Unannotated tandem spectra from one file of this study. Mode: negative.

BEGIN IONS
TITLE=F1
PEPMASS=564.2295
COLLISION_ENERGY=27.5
61.9870 100
END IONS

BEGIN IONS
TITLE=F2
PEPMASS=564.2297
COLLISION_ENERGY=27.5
61.9870 100
END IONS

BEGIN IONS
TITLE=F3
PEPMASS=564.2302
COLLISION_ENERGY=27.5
61.9870 100
END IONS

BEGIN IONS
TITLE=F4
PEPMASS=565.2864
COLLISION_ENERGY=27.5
59.0125 19
61.9870 12
71.0125 18
73.0282 5
83.0126 4
85.0283 11
87.0075 100
101.0232 15
113.0232 8
130.9974 4
297.2436 5
431.3024 8
441.2852 16
459.2958 4
461.2752 9
485.2752 26
486.2814 4
503.2848 6
547.2765 5
565.2866 69
END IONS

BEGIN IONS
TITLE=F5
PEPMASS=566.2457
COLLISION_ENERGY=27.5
61.9870 100
END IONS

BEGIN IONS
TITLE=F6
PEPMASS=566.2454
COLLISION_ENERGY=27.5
61.9870 100
END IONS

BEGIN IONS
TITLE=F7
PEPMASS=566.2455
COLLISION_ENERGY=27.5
61.9870 100
END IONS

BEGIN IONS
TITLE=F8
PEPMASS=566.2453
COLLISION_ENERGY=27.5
61.9870 100
END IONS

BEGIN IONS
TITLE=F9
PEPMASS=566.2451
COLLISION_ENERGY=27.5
61.9870 100
END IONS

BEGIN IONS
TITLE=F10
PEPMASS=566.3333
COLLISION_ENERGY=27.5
61.9870 100
END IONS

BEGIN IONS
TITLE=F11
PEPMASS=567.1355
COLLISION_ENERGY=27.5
59.0124 3
61.9870 14
71.0125 4
93.0334 44
108.0205 49
109.0289 7
137.0235 58
152.0105 79
153.0181 5
163.0394 4
429.1032 4
447.1136 13
567.1351 100
END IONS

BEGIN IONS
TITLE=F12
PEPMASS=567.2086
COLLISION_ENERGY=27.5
59.0126 6
61.9870 7
71.0125 8
85.0283 7
113.0234 12
133.0285 30
135.0443 5
161.0236 100
162.0270 5
567.2075 30
END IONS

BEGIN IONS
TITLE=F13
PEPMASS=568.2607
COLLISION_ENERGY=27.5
61.9870 100
93.0333 9
108.0205 9
137.0234 12
152.0106 17
153.0139 6
END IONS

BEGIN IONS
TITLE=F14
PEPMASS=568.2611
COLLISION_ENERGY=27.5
61.9870 100
END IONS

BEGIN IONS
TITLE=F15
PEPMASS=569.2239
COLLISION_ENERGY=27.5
59.0125 7
71.0125 5
113.0233 7
133.0285 25
135.0442 4
161.0235 100
162.0270 5
569.2237 37
END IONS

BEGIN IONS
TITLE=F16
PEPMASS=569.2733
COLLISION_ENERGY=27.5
61.9870 100
78.9578 32
97.0647 9
152.9949 41
171.1018 11
193.1226 14
225.1491 20
227.0326 5
243.1599 8
341.2330 41
342.2368 4
569.2731 93
END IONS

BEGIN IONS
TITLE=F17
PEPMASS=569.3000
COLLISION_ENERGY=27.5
71.0125 7
78.9846 5
79.9561 9
80.9639 62
87.0075 3
94.9797 14
106.9796 3
125.0236 3
134.9747 5
148.9904 7
152.9853 5
164.9855 11
225.0070 16
299.0446 3
569.3002 100
END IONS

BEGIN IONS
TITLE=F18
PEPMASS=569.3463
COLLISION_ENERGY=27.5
61.9870 25
423.3275 14
467.3170 6
469.3321 14
487.3432 84
488.3463 14
569.3463 100
END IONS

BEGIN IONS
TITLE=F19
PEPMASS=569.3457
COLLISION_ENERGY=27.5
61.9870 18
423.3268 4
467.3152 4
469.3323 24
487.3428 90
488.3466 17
569.3461 100
END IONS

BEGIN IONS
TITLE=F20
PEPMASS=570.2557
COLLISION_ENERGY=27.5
61.9870 100
END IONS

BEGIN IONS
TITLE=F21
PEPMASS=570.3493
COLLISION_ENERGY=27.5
61.9870 100
133.0285 9
161.0235 32
END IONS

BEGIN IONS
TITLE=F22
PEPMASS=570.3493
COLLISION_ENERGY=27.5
61.9870 100
END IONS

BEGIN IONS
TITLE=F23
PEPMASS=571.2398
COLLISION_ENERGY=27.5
59.0125 5
61.9870 35
71.0125 4
101.0232 4
133.0285 30
135.0442 4
161.0235 100
162.0269 5
571.2375 35
END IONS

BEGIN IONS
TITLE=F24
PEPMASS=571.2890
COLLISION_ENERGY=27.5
59.0125 8
61.9870 17
71.0125 4
78.9578 35
96.9588 2
96.9683 2
99.0805 7
113.0231 2
152.9950 45
161.0233 2
171.0057 4
171.1019 25
183.0764 2
193.1228 15
211.1334 4
225.1490 19
227.0336 4
227.0675 5
243.1597 7
245.0430 3
261.0550 6
293.2137 2
343.2486 41
344.2524 5
571.2889 100
END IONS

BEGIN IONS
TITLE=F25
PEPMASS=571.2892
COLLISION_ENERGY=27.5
59.0126 4
61.9870 8
78.9578 35
96.9684 3
99.0803 9
125.0961 3
152.9949 48
171.0058 3
171.1017 11
193.1227 17
211.1331 4
225.1491 24
226.1526 2
227.0324 4
227.0668 2
243.1596 10
261.0562 2
343.2488 42
344.2523 5
571.2888 100
END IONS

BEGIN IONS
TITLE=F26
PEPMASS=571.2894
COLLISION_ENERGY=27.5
59.0124 3
61.9869 3
78.9578 31
96.9684 2
99.0804 9
125.0962 3
152.9949 43
171.0060 4
171.1017 12
193.1228 14
211.1331 4
225.1491 21
227.0323 3
243.1600 8
293.2122 2
343.2488 42
344.2522 4
571.2889 100
END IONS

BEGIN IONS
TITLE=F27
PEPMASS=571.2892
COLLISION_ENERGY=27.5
59.0126 7
61.9870 11
69.0333 2
71.0126 4
78.9578 35
85.0280 2
96.9685 3
99.0803 11
133.0283 3
152.9949 48
161.0237 10
165.1279 2
171.0058 3
171.1019 6
193.1228 15
211.1337 3
225.1492 25
227.0323 4
243.1604 8
293.2128 2
343.2489 40
344.2524 6
571.2902 100
END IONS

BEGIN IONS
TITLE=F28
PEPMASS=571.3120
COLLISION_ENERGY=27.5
59.0125 43
61.9871 11
78.9578 6
83.0490 5
117.0335 9
119.0489 6
145.0285 22
163.0393 9
171.1018 7
209.1177 100
210.1217 8
227.1286 10
END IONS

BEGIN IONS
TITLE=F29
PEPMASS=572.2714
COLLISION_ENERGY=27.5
61.9870 100
END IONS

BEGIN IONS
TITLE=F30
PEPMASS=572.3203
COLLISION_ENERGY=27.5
61.9870 100
572.3199 63
END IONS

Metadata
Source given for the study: Catalpa ovata
MS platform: Q Exactive
Study: Reference metabolome of Catalpa ovata, several tissues, redundant spectra removed
